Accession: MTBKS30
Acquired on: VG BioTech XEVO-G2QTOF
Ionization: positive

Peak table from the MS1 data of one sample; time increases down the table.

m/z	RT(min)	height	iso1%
190.957	10.73	1.7e2	-
256.914	10.73	1.7e2	-
163.034	10.73	1.3e2	-
186.981	10.74	4.3e2	-
109.521	10.74	1.6e2	-
99.510	10.74	1.4e2	-
354.416	10.75	1.6e2	-
142.984	10.75	1.4e2	-
140.996	10.75	2.6e2	-
173.132	10.75	1.7e2	-
195.989	10.75	1.5e2	-
130.049	10.76	1.9e2	-
91.498	10.76	1.4e2	-
113.017	10.77	4.3e2	-
188.959	10.77	2.7e2	-
223.990	10.77	2.4e2	-
281.247	10.77	1.4e2	-
156.992	10.77	1.5e2	-
449.107	10.78	2.2e2	-
171.148	10.79	2.9e2	-
255.229	10.79	3.6e2	-
268.272	10.80	2.2e2	-
297.243	10.80	2.1e2	-
163.041	10.80	1.7e2	-
171.151	10.82	2.2e2	-
301.214	10.82	1.8e2	-
297.238	10.82	2.6e2	-
354.403	10.82	2.1e2	-
702.537	10.83	1.4e2	-
255.234	10.83	3.6e2	-
468.389	10.83	1.4e2	-
255.210	10.84	1.5e2	-
445.293	10.84	1.4e2	-
223.992	10.84	2.0e2	-
401.262	10.84	1.8e2	-
354.412	10.85	2.6e2	-
319.283	10.85	2.2e2	-
263.235	10.85	1.9e2	-
542.567	10.85	2.0e2	-
408.363	10.85	1.6e2	-
